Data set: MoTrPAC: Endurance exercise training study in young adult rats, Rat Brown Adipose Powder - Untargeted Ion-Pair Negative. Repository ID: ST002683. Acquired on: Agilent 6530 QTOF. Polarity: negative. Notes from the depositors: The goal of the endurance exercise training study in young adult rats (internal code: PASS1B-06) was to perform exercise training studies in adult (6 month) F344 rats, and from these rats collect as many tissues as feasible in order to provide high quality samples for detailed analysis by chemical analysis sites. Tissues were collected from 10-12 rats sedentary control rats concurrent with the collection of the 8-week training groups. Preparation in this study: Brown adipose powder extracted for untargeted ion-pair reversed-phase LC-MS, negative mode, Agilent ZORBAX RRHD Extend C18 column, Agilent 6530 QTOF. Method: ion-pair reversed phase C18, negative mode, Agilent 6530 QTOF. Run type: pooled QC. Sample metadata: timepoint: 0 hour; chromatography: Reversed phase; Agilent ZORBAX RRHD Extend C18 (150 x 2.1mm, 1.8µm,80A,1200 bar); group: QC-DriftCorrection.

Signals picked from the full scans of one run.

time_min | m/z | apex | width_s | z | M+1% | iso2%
15.50 | 511.304 | 3.9e3 | 5 | - | - | -
15.50 | 677.454 | 2.8e3 | 4 | - | - | -
15.50 | 315.231 | 2.4e3 | 5 | - | - | -
15.52 | 439.275 | 5.1e3 | 5 | 1 | 40 | -
15.52 | 1110.189 | 2.9e3 | 8 | 1 | 42 | -
15.54 | 1094.652 | 6.5e3 | 8 | 1 | 65 | 20
15.54 | 766.301 | 5.2e3 | 5 | - | - | -
15.54 | 1120.667 | 4.7e3 | 5 | 1 | 55 | 19
15.54 | 763.327 | 3.7e3 | 4 | 1 | 41 | -
15.54 | 1179.629 | 3.1e3 | 6 | 1 | 57 | -
15.54 | 494.328 | 2.3e3 | 10 | - | - | -
15.54 | 640.349 | 1.9e3 | 5 | - | - | -
15.55 | 241.217 | 8.3e3 | 5 | 1 | 19 | -
15.55 | 1058.595 | 5.0e3 | 4 | 1 | 46 | -
15.55 | 483.301 | 4.0e3 | 6 | - | - | -
15.55 | 518.287 | 2.9e3 | 5 | - | - | -
15.55 | 499.278 | 2.3e3 | 5 | - | - | -
15.55 | 529.433 | 2.1e3 | 4 | - | - | -
15.57 | 1109.185 | 8.6e3 | 8 | - | - | -
15.57 | 606.240 | 6.3e3 | 6 | 1 | 33 | -
15.57 | 1194.163 | 6.3e3 | 8 | 1 | 34 | -
15.57 | 743.448 | 4.7e3 | 8 | 1 | 46 | -
15.57 | 776.193 | 4.2e3 | 7 | 1 | 17 | -
15.57 | 925.540 | 3.3e3 | 3 | - | - | -
15.57 | 527.327 | 2.9e3 | 8 | - | - | -
15.57 | 1143.571 | 2.7e3 | 5 | 1 | 59 | -
15.57 | 424.392 | 2.3e3 | 6 | - | - | -
15.59 | 538.352 | 8.1e3 | 7 | 1 | 33 | -
15.59 | 130.944 | 4.9e3 | 38 | - | - | -
15.59 | 691.216 | 4.9e3 | 5 | 1 | 29 | -
15.59 | 798.563 | 4.8e3 | 5 | 1 | 38 | -
15.59 | 782.569 | 3.1e3 | 5 | 1 | 44 | -
15.59 | 861.172 | 3.1e3 | 5 | 1 | 33 | -
15.59 | 504.310 | 2.8e3 | 6 | 1 | 35 | -
15.59 | 714.432 | 2.6e3 | 5 | - | - | -
15.59 | 626.306 | 2.4e3 | 7 | - | - | -
15.59 | 946.149 | 2.4e3 | 6 | - | - | -
15.59 | 824.590 | 2.3e3 | 7 | 1 | 68 | -
15.59 | 487.142 | 2.1e3 | 5 | - | - | -
15.60 | 623.417 | 8.7e3 | 7 | 1 | 54 | 11
15.60 | 470.214 | 6.5e3 | 5 | 1 | 23 | -
15.60 | 737.488 | 5.7e3 | 5 | 1 | 36 | -
15.60 | 470.262 | 5.6e3 | 77 | - | - | -
15.60 | 485.144 | 4.7e3 | 4 | - | - | -
15.60 | 467.239 | 4.3e3 | 5 | - | - | -
15.60 | 796.259 | 2.9e3 | 5 | - | - | -
15.60 | 711.282 | 2.5e3 | 4 | - | - | -
15.60 | 881.234 | 2.2e3 | 4 | - | - | -
15.60 | 708.395 | 1.9e3 | 7 | 1 | 49 | -
15.60 | 482.169 | 1.9e3 | 5 | - | - | -
15.62 | 466.295 | 6.1e3 | 5 | 1 | 39 | -
15.62 | 609.352 | 5.6e3 | 6 | 1 | 34 | -
15.62 | 558.260 | 2.5e3 | 5 | - | - | -
15.62 | 358.297 | 2.4e3 | 4 | - | - | -
15.62 | 377.236 | 2.3e3 | 3 | - | - | -
15.62 | 812.582 | 2.3e3 | 6 | - | - | -
15.62 | 606.378 | 2.1e3 | 6 | - | - | -
15.64 | 631.259 | 6.6e3 | 5 | - | - | -
15.64 | 716.239 | 5.1e3 | 6 | - | - | -
15.64 | 801.215 | 4.6e3 | 6 | - | - | -
15.64 | 475.246 | 4.5e3 | 5 | - | - | -
15.64 | 594.343 | 4.1e3 | 5 | - | - | -
15.64 | 886.193 | 3.0e3 | 6 | - | - | -
15.64 | 971.170 | 2.8e3 | 6 | - | - | -
15.64 | 1056.147 | 2.3e3 | 6 | 1 | 94 | -
15.64 | 520.313 | 2.2e3 | 8 | - | - | -
15.65 | 656.316 | 6.8e3 | 6 | 1 | 31 | -
15.65 | 826.272 | 6.2e3 | 6 | 1 | 30 | -
15.65 | 605.456 | 5.0e3 | 4 | - | - | -
15.65 | 911.247 | 4.4e3 | 8 | 1 | 41 | -
15.65 | 996.225 | 3.3e3 | 6 | 1 | 52 | -
15.65 | 1081.203 | 2.8e3 | 7 | 1 | 34 | -
15.65 | 495.139 | 2.5e3 | 12 | - | - | -
15.65 | 596.284 | 2.4e3 | 5 | - | - | -
15.65 | 546.287 | 2.2e3 | 11 | - | - | -
15.65 | 1142.124 | 2.1e3 | 7 | - | - | -
15.67 | 547.278 | 7.1e3 | 7 | 1 | 30 | -
15.67 | 788.583 | 7.1e3 | 5 | 1 | 57 | -
15.67 | 717.234 | 5.9e3 | 6 | 1 | 29 | -
15.67 | 632.258 | 5.5e3 | 7 | 1 | 35 | -
15.67 | 802.213 | 4.5e3 | 7 | 1 | 27 | -
15.67 | 741.292 | 3.7e3 | 7 | 1 | 34 | -
15.67 | 774.565 | 3.3e3 | 6 | 1 | 60 | -
15.67 | 887.190 | 3.2e3 | 7 | 1 | 39 | -
15.67 | 972.167 | 3.1e3 | 7 | 1 | 31 | -
15.67 | 132.924 | 2.3e3 | 31 | - | - | -
15.67 | 1166.178 | 2.2e3 | 6 | 1 | 44 | -
15.67 | 458.170 | 2.0e3 | 9 | - | - | -
15.69 | 299.259 | 1.0e4 | 6 | 1 | 25 | -
15.69 | 241.218 | 1.0e4 | 6 | 1 | 14 | -
15.69 | 663.459 | 9.6e3 | 4 | 1 | 42 | 12
15.69 | 461.145 | 8.7e3 | 6 | 1 | 24 | 42
15.69 | 443.239 | 8.0e3 | 6 | 1 | 28 | -
15.69 | 666.432 | 7.8e3 | 5 | 1 | 36 | -
15.69 | 883.676 | 7.4e3 | 4 | 1 | 57 | 16
15.69 | 449.189 | 6.8e3 | 6 | - | - | -
15.69 | 680.297 | 4.9e3 | 6 | - | - | -
15.69 | 384.236 | 2.9e3 | 4 | - | - | -
15.69 | 765.275 | 2.6e3 | 5 | - | - | -
15.69 | 748.439 | 2.5e3 | 4 | - | - | -
15.69 | 531.192 | 2.4e3 | 5 | - | - | -
15.69 | 528.218 | 2.4e3 | 7 | - | - | -
15.69 | 678.393 | 2.1e3 | 7 | - | - | -
15.69 | 800.580 | 2.0e3 | 5 | 1 | 44 | -
15.69 | 525.241 | 1.9e3 | 5 | - | - | -
15.70 | 609.527 | 4.1e3 | 7 | 1 | 52 | -
15.70 | 850.254 | 2.5e3 | 5 | - | - | -
15.70 | 953.041 | 2.3e3 | 11 | 1 | 39 | -
15.72 | 401.899 | 8.0e3 | 23 | - | - | -
15.72 | 1081.720 | 7.8e3 | 11 | - | - | -
15.72 | 1166.695 | 6.5e3 | 18 | - | - | -
15.72 | 416.284 | 3.1e3 | 5 | - | - | -
15.72 | 1122.996 | 2.5e3 | 9 | - | - | -
15.72 | 567.343 | 2.4e3 | 7 | - | - | -
15.72 | 1038.019 | 2.1e3 | 22 | 1 | 30 | -
15.72 | 750.072 | 2.1e3 | 11 | - | - | -
15.73 | 626.351 | 2.1e3 | 5 | - | - | -
15.75 | 316.921 | 4.7e3 | 23 | - | - | -
15.75 | 384.312 | 3.6e3 | 5 | - | - | -
15.75 | 820.221 | 2.7e3 | 5 | - | - | -
15.75 | 651.080 | 2.3e3 | 14 | - | - | -
15.75 | 905.198 | 2.1e3 | 4 | - | - | -
15.77 | 543.341 | 9.7e3 | 7 | 1 | 32 | -
15.77 | 411.252 | 7.5e3 | 6 | 1 | 21 | -
15.77 | 565.288 | 5.7e3 | 6 | 1 | 32 | -
15.77 | 540.367 | 4.2e3 | 7 | 1 | 37 | -
15.77 | 735.243 | 3.7e3 | 6 | 1 | 23 | -
15.77 | 650.265 | 3.6e3 | 6 | 1 | 41 | -
15.77 | 387.286 | 2.6e3 | 5 | - | - | -
15.77 | 496.229 | 2.6e3 | 4 | - | - | -
15.77 | 450.299 | 2.6e3 | 5 | - | - | -
15.77 | 798.275 | 2.0e3 | 8 | - | - | -
15.78 | 1180.195 | 8.4e3 | 8 | 1 | 30 | -
15.78 | 667.356 | 5.7e3 | 7 | - | - | -
15.78 | 852.613 | 4.4e3 | 4 | 1 | 58 | -
15.78 | 805.442 | 3.6e3 | 5 | 1 | 41 | -
15.78 | 706.313 | 2.5e3 | 6 | - | - | -
15.80 | 1108.715 | 5.9e3 | 5 | 1 | 64 | 26
15.80 | 1193.692 | 4.2e3 | 6 | 1 | 53 | -
15.80 | 664.383 | 3.8e3 | 6 | 1 | 34 | -
15.80 | 481.124 | 2.3e3 | 27 | - | - | -
15.80 | 834.532 | 2.2e3 | 6 | 1 | 46 | -
15.83 | 415.307 | 8.8e3 | 5 | 1 | 32 | -
15.83 | 974.384 | 3.7e3 | 6 | 1 | 57 | 26
15.83 | 1059.362 | 2.2e3 | 5 | 1 | 54 | -
15.83 | 352.211 | 2.0e3 | 6 | - | - | -
15.83 | 472.244 | 1.9e3 | 7 | - | - | -
15.85 | 390.311 | 2.8e3 | 20 | - | - | -
15.85 | 566.102 | 2.4e3 | 24 | - | - | -
15.85 | 613.337 | 2.0e3 | 12 | - | - | -
15.87 | 911.765 | 9.1e3 | 21 | - | - | -
15.87 | 996.742 | 8.1e3 | 21 | - | - | -
15.87 | 602.348 | 7.2e3 | 5 | 1 | 32 | -
15.87 | 569.359 | 5.7e3 | 7 | - | - | -
15.87 | 610.372 | 4.5e3 | 8 | - | - | -
15.87 | 611.373 | 3.3e3 | 6 | 1 | 36 | -
15.87 | 566.381 | 2.3e3 | 7 | - | - | -
15.87 | 570.354 | 1.9e3 | 7 | - | - | -
15.87 | 578.349 | 1.9e3 | 8 | - | - | -
15.88 | 826.786 | 1.0e4 | 22 | 1 | 7 | -
15.88 | 494.299 | 4.3e3 | 86 | 1 | 46 | -
15.88 | 596.356 | 2.3e3 | 10 | - | - | -
15.88 | 868.064 | 2.3e3 | 22 | - | - | -
15.88 | 823.612 | 2.3e3 | 36 | - | - | -
15.88 | 701.399 | 2.0e3 | 4 | 1 | 65 | -
15.90 | 715.415 | 7.7e3 | 6 | 1 | 44 | 13
15.90 | 231.943 | 4.2e3 | 22 | - | - | -
15.90 | 712.439 | 2.8e3 | 6 | 1 | 29 | -
15.90 | 250.145 | 2.8e3 | 4 | - | - | -
15.90 | 755.445 | 2.7e3 | 6 | 1 | 56 | -
15.92 | 1054.350 | 4.6e3 | 5 | 1 | 41 | 19
15.92 | 999.221 | 3.6e3 | 5 | - | - | -
15.93 | 744.288 | 8.7e3 | 5 | 1 | 28 | -
15.93 | 829.266 | 6.6e3 | 5 | 1 | 32 | -
15.93 | 390.227 | 5.8e3 | 6 | - | - | -
15.93 | 914.243 | 4.9e3 | 5 | 1 | 32 | -
15.93 | 387.252 | 4.5e3 | 6 | 1 | 37 | -
15.93 | 486.380 | 4.5e3 | 7 | 1 | 34 | -
15.93 | 489.355 | 4.1e3 | 9 | 1 | 28 | -
15.93 | 1084.199 | 3.6e3 | 5 | - | - | -
15.93 | 1169.176 | 2.8e3 | 4 | - | - | -
15.93 | 821.449 | 2.1e3 | 5 | - | - | -
15.95 | 905.198 | 9.4e3 | 4 | 1 | 30 | -
15.95 | 990.175 | 7.1e3 | 4 | - | - | -
15.95 | 1075.152 | 6.0e3 | 4 | - | - | -
15.95 | 970.670 | 4.2e3 | 4 | 1 | 74 | -
15.95 | 1068.584 | 3.0e3 | 3 | - | - | -
15.95 | 161.093 | 2.3e3 | 4 | - | - | -
15.97 | 961.626 | 9.1e3 | 4 | 1 | 48 | 19
15.97 | 1173.628 | 6.8e3 | 5 | 1 | 70 | 18
15.97 | 543.306 | 5.0e3 | 5 | - | - | -
15.97 | 828.613 | 4.3e3 | 9 | 1 | 64 | -
15.97 | 1075.713 | 4.1e3 | 6 | 1 | 58 | 22
15.97 | 647.291 | 3.5e3 | 5 | - | - | -
15.97 | 984.612 | 2.7e3 | 4 | - | - | -
15.97 | 1097.693 | 2.3e3 | 5 | 1 | 50 | -
15.98 | 562.356 | 5.5e3 | 8 | - | - | -
15.98 | 143.992 | 3.9e3 | 11 | - | - | -
15.98 | 644.318 | 3.2e3 | 5 | - | - | -
16.00 | 568.363 | 8.4e3 | 6 | - | - | -
16.00 | 415.308 | 7.3e3 | 5 | 1 | 34 | -
16.00 | 835.548 | 5.1e3 | 6 | 1 | 50 | -
16.00 | 558.332 | 5.0e3 | 7 | 1 | 35 | 39
16.00 | 749.358 | 4.7e3 | 7 | 1 | 40 | 15
16.00 | 437.268 | 4.6e3 | 8 | 1 | 47 | -
16.00 | 1187.744 | 4.4e3 | 5 | 1 | 56 | -
16.00 | 610.408 | 2.1e3 | 4 | - | - | -
16.02 | 1190.718 | 7.5e3 | 5 | 1 | 53 | 22
16.02 | 752.333 | 4.4e3 | 9 | - | - | -
16.02 | 834.532 | 3.6e3 | 13 | - | - | -
16.02 | 500.264 | 3.5e3 | 8 | 1 | 35 | -
16.02 | 746.384 | 3.1e3 | 6 | 1 | 39 | -
16.03 | 355.265 | 7.7e3 | 5 | - | - | -
16.03 | 848.548 | 2.5e3 | 14 | 1 | 61 | -
16.03 | 523.328 | 2.3e3 | 6 | - | - | -
16.03 | 878.629 | 2.1e3 | 4 | - | - | -
16.03 | 655.442 | 2.0e3 | 3 | - | - | -
16.05 | 293.249 | 2.3e3 | 6 | - | - | -
16.07 | 506.326 | 6.3e3 | 6 | 1 | 31 | -
16.07 | 945.578 | 2.8e3 | 6 | 1 | 55 | 30
16.07 | 942.602 | 2.0e3 | 4 | - | - | -
16.07 | 434.169 | 2.0e3 | 8 | - | - | -
16.07 | 948.552 | 1.9e3 | 7 | 1 | 56 | -
16.08 | 419.241 | 8.7e3 | 6 | 1 | 32 | -
16.08 | 615.458 | 7.9e3 | 5 | 1 | 43 | -
16.08 | 618.433 | 5.0e3 | 5 | 1 | 36 | -
16.08 | 1056.818 | 4.0e3 | 5 | 1 | 61 | -
16.08 | 425.188 | 3.8e3 | 7 | - | - | -
16.08 | 811.677 | 3.7e3 | 5 | 1 | 64 | -
16.08 | 507.192 | 2.0e3 | 6 | - | - | -
16.08 | 630.389 | 1.9e3 | 5 | - | - | -
16.10 | 437.145 | 6.2e3 | 6 | 1 | 22 | 45
16.10 | 1011.243 | 6.2e3 | 13 | 1 | 41 | -
16.10 | 1096.221 | 4.4e3 | 16 | 1 | 39 | -
16.10 | 608.393 | 3.8e3 | 8 | 1 | 50 | -
16.10 | 504.218 | 2.0e3 | 8 | - | - | -
16.12 | 611.369 | 6.4e3 | 7 | - | - | -
16.12 | 549.344 | 3.9e3 | 6 | 1 | 38 | -
16.12 | 612.362 | 3.5e3 | 7 | 1 | 25 | -
16.13 | 1180.195 | 9.9e3 | 13 | 1 | 34 | -
16.17 | 537.489 | 5.9e3 | 5 | 1 | 35 | -
16.17 | 559.471 | 4.8e3 | 4 | 1 | 46 | -
16.18 | 732.454 | 4.1e3 | 6 | 1 | 55 | 23
16.18 | 494.307 | 3.7e3 | 7 | - | - | -
16.20 | 416.242 | 9.8e3 | 6 | 1 | 21 | -
16.20 | 463.160 | 9.2e3 | 8 | 1 | 21 | 35
16.20 | 413.267 | 6.5e3 | 5 | 1 | 32 | -
16.20 | 854.629 | 4.4e3 | 5 | 1 | 48 | -
16.20 | 669.459 | 4.0e3 | 6 | - | - | -
16.20 | 886.613 | 3.5e3 | 6 | 1 | 67 | 41
16.20 | 889.589 | 3.3e3 | 7 | 1 | 64 | 34
16.20 | 717.506 | 2.2e3 | 5 | - | - | -
16.20 | 755.437 | 1.9e3 | 6 | - | - | -
16.22 | 445.255 | 9.1e3 | 7 | 1 | 23 | -
16.22 | 670.464 | 8.5e3 | 6 | 1 | 41 | -
16.22 | 451.204 | 7.9e3 | 6 | 1 | 22 | -
16.22 | 889.724 | 6.1e3 | 5 | 1 | 51 | -
16.22 | 533.208 | 3.1e3 | 6 | - | - | -
16.22 | 530.234 | 3.0e3 | 6 | - | - | -
16.22 | 752.466 | 2.5e3 | 4 | - | - | -
16.23 | 611.544 | 4.6e3 | 7 | 1 | 48 | -
16.23 | 527.258 | 2.3e3 | 6 | - | - | -
16.23 | 682.421 | 2.2e3 | 6 | - | - | -
16.23 | 536.181 | 2.0e3 | 8 | - | - | -
16.25 | 818.627 | 1.9e3 | 5 | 1 | 51 | -
16.28 | 771.478 | 2.9e3 | 9 | 1 | 50 | -
16.28 | 684.346 | 2.7e3 | 7 | - | - | -
16.28 | 854.300 | 2.7e3 | 7 | - | - | -
16.28 | 769.322 | 2.0e3 | 6 | 1 | 39 | -
16.30 | 549.291 | 7.6e3 | 7 | 1 | 32 | -
16.30 | 634.270 | 7.3e3 | 6 | 1 | 26 | -
16.30 | 719.247 | 5.3e3 | 6 | 1 | 31 | -
16.30 | 804.224 | 4.6e3 | 6 | 1 | 33 | -
16.30 | 578.351 | 3.9e3 | 6 | 1 | 39 | -
16.30 | 889.202 | 3.0e3 | 7 | 1 | 55 | -
16.30 | 1059.158 | 2.8e3 | 5 | 1 | 36 | -
16.30 | 1144.131 | 2.4e3 | 5 | 1 | 32 | -
16.32 | 974.179 | 3.5e3 | 6 | 1 | 39 | -
16.32 | 823.618 | 1.9e3 | 19 | - | - | -
16.33 | 373.296 | 3.5e3 | 5 | - | - | -
16.33 | 868.064 | 2.8e3 | 31 | - | - | -
16.35 | 569.358 | 3.9e3 | 7 | 1 | 41 | -
16.35 | 566.102 | 2.4e3 | 65 | 1 | 32 | -
16.35 | 354.226 | 2.0e3 | 6 | - | - | -
16.37 | 1122.997 | 3.1e3 | 38 | 1 | 29 | -
16.38 | 492.319 | 3.2e3 | 17 | - | - | -
16.38 | 495.302 | 2.2e3 | 70 | - | - | -
16.38 | 495.329 | 1.9e3 | 9 | - | - | -
16.40 | 130.944 | 3.3e3 | 38 | - | - | -
16.40 | 651.079 | 3.0e3 | 70 | - | - | -
16.40 | 708.327 | 2.9e3 | 7 | 1 | 49 | -
16.40 | 391.293 | 2.0e3 | 7 | - | - | -
16.42 | 445.369 | 9.8e3 | 7 | 1 | 32 | -
16.42 | 604.366 | 3.2e3 | 5 | - | - | -
16.43 | 444.316 | 2.8e3 | 6 | 1 | 44 | -
16.45 | 1166.696 | 8.9e3 | 39 | - | - | -
16.45 | 596.394 | 7.1e3 | 6 | 1 | 27 | -
16.45 | 392.243 | 5.5e3 | 6 | 1 | 28 | -
16.45 | 389.268 | 5.3e3 | 6 | 1 | 26 | -
16.45 | 854.301 | 3.8e3 | 6 | 1 | 24 | -
16.45 | 386.329 | 3.3e3 | 6 | - | - | -
16.45 | 410.162 | 2.8e3 | 84 | 1 | 38 | -
16.45 | 684.348 | 2.8e3 | 6 | 1 | 35 | -
16.45 | 443.248 | 2.7e3 | 7 | - | - | -
16.45 | 736.057 | 2.2e3 | 42 | - | - | -
16.45 | 939.278 | 2.1e3 | 8 | 1 | 39 | -
16.45 | 769.323 | 2.0e3 | 8 | 1 | 43 | -
16.47 | 467.288 | 3.0e3 | 9 | - | - | -
16.47 | 1024.256 | 2.3e3 | 6 | 1 | 37 | -
16.48 | 1038.019 | 2.8e3 | 49 | - | - | -
16.50 | 1081.719 | 1.0e4 | 52 | - | - | -
16.50 | 848.560 | 2.8e3 | 16 | - | - | -
16.50 | 495.140 | 2.2e3 | 30 | - | - | -
16.52 | 357.280 | 3.4e3 | 9 | 1 | 26 | -
16.52 | 126.988 | 2.6e3 | 9 | - | - | -
16.53 | 401.899 | 9.5e3 | 83 | - | - | -
16.53 | 231.944 | 5.2e3 | 57 | - | - | -
16.53 | 953.042 | 3.0e3 | 66 | - | - | -
16.53 | 351.251 | 2.8e3 | 5 | - | - | -
16.53 | 354.226 | 2.7e3 | 6 | - | - | -
16.53 | 580.117 | 2.1e3 | 55 | - | - | -
16.55 | 980.434 | 2.0e3 | 7 | 1 | 43 | -
16.58 | 851.541 | 8.2e3 | 35 | 1 | 40 | -
16.58 | 1021.495 | 2.8e3 | 63 | - | - | -
16.58 | 445.369 | 2.6e3 | 6 | 1 | 40 | -
16.58 | 716.459 | 1.9e3 | 9 | - | - | -
16.60 | 748.485 | 3.2e3 | 9 | 1 | 41 | -
16.60 | 772.514 | 2.3e3 | 14 | - | - | -
16.62 | 571.373 | 4.3e3 | 7 | 1 | 35 | -
16.62 | 459.330 | 4.1e3 | 5 | 1 | 36 | -
16.62 | 936.518 | 3.9e3 | 63 | - | - | -
16.65 | 572.314 | 2.7e3 | 11 | - | - | -
16.65 | 573.313 | 1.9e3 | 10 | 1 | 40 | -
16.67 | 572.311 | 2.5e3 | 7 | - | - | -
16.67 | 141.017 | 2.4e3 | 23 | - | - | -
16.68 | 313.172 | 2.1e3 | 5 | - | - | -
16.75 | 417.322 | 9.5e3 | 6 | 1 | 26 | -
16.77 | 59.015 | 9.8e3 | 23 | - | - | -
16.78 | 544.281 | 4.7e3 | 58 | 1 | 45 | -
16.78 | 415.325 | 2.8e3 | 7 | - | - | -
16.78 | 875.543 | 2.7e3 | 6 | - | - | -
16.82 | 333.280 | 5.3e3 | 6 | 1 | 22 | -
16.82 | 848.565 | 2.9e3 | 9 | - | - | -
16.83 | 806.291 | 7.0e3 | 6 | 1 | 35 | -
16.83 | 721.313 | 6.8e3 | 6 | 1 | 39 | -
16.83 | 891.268 | 4.4e3 | 6 | 1 | 42 | -
16.83 | 976.246 | 3.4e3 | 7 | 1 | 49 | -
16.83 | 1061.222 | 3.3e3 | 7 | - | - | -
16.83 | 877.555 | 2.6e3 | 21 | 1 | 40 | -
16.83 | 590.392 | 2.3e3 | 15 | - | - | -
16.83 | 633.361 | 2.2e3 | 6 | 1 | 40 | -
16.83 | 729.593 | 1.9e3 | 12 | - | - | -
16.85 | 1146.201 | 2.3e3 | 6 | 1 | 41 | -
16.85 | 580.383 | 2.3e3 | 10 | - | - | -
16.85 | 365.268 | 2.0e3 | 7 | - | - | -
16.88 | 369.301 | 2.0e3 | 8 | - | - | -
16.92 | 613.384 | 7.5e3 | 8 | - | - | -
16.92 | 494.329 | 2.6e3 | 9 | - | - | -
16.93 | 577.376 | 8.1e3 | 6 | 1 | 45 | -
16.93 | 610.410 | 3.3e3 | 7 | 1 | 39 | -
16.93 | 792.522 | 2.8e3 | 20 | - | - | -
16.93 | 662.354 | 1.9e3 | 8 | 1 | 49 | -
16.95 | 484.277 | 3.3e3 | 11 | - | - | -
16.97 | 848.526 | 4.1e3 | 44 | - | - | -
16.97 | 844.570 | 2.9e3 | 19 | - | - | -
16.97 | 818.589 | 2.4e3 | 34 | - | - | -
17.03 | 463.290 | 5.4e3 | 6 | 1 | 33 | -
17.03 | 532.248 | 3.2e3 | 7 | - | - | -
17.03 | 359.296 | 3.0e3 | 5 | - | - | -
17.05 | 447.271 | 9.3e3 | 8 | 1 | 24 | -
17.05 | 923.506 | 9.1e3 | 7 | 1 | 62 | 20
17.05 | 613.560 | 4.4e3 | 9 | 1 | 55 | -
17.05 | 895.769 | 4.1e3 | 5 | 1 | 68 | -
17.05 | 945.490 | 3.1e3 | 6 | - | - | -
17.05 | 983.817 | 3.0e3 | 8 | 1 | 88 | -
17.05 | 535.222 | 2.8e3 | 7 | - | - | -
17.07 | 671.521 | 8.9e3 | 5 | 1 | 39 | -
17.07 | 465.176 | 6.4e3 | 9 | 1 | 34 | 58
17.07 | 674.495 | 4.2e3 | 7 | 1 | 59 | -
17.08 | 453.220 | 5.9e3 | 8 | - | - | -
17.08 | 1011.856 | 3.9e3 | 13 | 1 | 77 | 44
17.10 | 1029.874 | 3.9e3 | 8 | 1 | 67 | 38
17.12 | 1105.469 | 5.4e3 | 60 | - | - | -
17.13 | 593.552 | 4.9e3 | 5 | - | - | -
17.13 | 615.534 | 4.7e3 | 5 | 1 | 40 | -
17.13 | 572.312 | 4.2e3 | 6 | 1 | 43 | -
17.15 | 848.572 | 2.3e3 | 19 | - | - | -
17.15 | 706.564 | 1.9e3 | 19 | - | - | -
17.17 | 977.912 | 7.8e3 | 7 | 1 | 75 | 42
17.17 | 1017.474 | 4.4e3 | 49 | - | - | -
17.17 | 619.567 | 2.9e3 | 4 | - | - | -
17.17 | 641.551 | 2.1e3 | 4 | - | - | -
17.18 | 668.404 | 3.7e3 | 7 | - | - | -
17.18 | 605.407 | 2.9e3 | 6 | - | - | -
17.18 | 476.260 | 2.0e3 | 8 | - | - | -
17.18 | 606.409 | 1.9e3 | 5 | - | - | -
17.20 | 126.988 | 2.2e3 | 20 | - | - | -
17.22 | 957.637 | 4.8e3 | 42 | - | - | -
17.25 | 836.549 | 3.0e3 | 26 | - | - | -
17.27 | 409.312 | 8.9e3 | 6 | 1 | 27 | -
